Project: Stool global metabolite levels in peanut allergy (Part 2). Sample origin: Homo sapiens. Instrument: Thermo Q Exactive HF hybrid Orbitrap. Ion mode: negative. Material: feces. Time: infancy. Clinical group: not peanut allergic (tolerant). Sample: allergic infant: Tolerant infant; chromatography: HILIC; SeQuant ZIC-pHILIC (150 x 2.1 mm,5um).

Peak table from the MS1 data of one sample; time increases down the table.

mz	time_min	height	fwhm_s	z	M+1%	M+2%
160.9860	27.80	1.6e5	26	-	-	-
244.9313	27.80	7.2e4	39	-	-	-
140.0049	27.80	5.8e4	17	-	-	-
200.9086	27.80	5.2e4	14	-	-	-
118.9629	27.80	5.1e4	28	-	-	-
198.9563	27.80	5.1e4	19	-	-	-
299.8647	27.80	4.2e4	7	-	-	-
100.9649	27.80	4.1e4	21	-	-	-
96.0018	27.80	3.8e4	22	-	-	-
174.9853	27.80	3.6e4	13	-	-	-
636.6861	27.80	3.4e4	9	-	-	-
92.0243	27.80	3.3e4	43	-	-	-
116.9343	27.80	3.1e4	10	-	-	-
254.8626	27.82	1.1e5	28	-	-	-
95.9792	27.82	6.8e4	9	-	-	-
88.0393	27.82	6.4e4	12	-	-	-
129.0550	27.82	5.9e4	21	-	-	-
159.9648	27.82	5.4e4	26	-	-	-
129.0912	27.82	4.7e4	10	-	-	-
92.0333	27.82	4.1e4	20	-	-	-
156.9513	27.82	3.6e4	33	-	-	-
151.0393	27.82	3.5e4	29	-	-	-
458.7555	27.82	3.1e4	26	-	-	-
114.0551	27.82	3.0e4	14	-	-	-
116.9354	27.84	1.9e5	15	-	-	-
161.0450	27.84	4.3e4	10	-	-	-
111.0187	27.86	2.9e4	17	-	-	-
97.9828	27.89	7.4e4	16	-	-	-
117.9537	27.89	3.8e4	6	-	-	-
105.9349	27.89	3.1e4	7	-	-	-
160.9107	27.91	1.1e5	10	-	-	-
89.0387	27.91	8.0e4	21	-	-	-
93.0178	27.91	4.8e4	17	-	-	-
115.0391	27.91	4.2e4	31	-	-	-
156.9423	27.91	3.9e4	23	-	-	-
115.9747	27.91	3.7e4	11	-	-	-
130.0867	27.93	9.6e4	9	-	-	-
131.0707	27.93	3.0e4	9	-	-	-
143.0707	27.95	6.4e4	82	-	-	-
98.9656	27.95	2.9e4	23	-	-	-
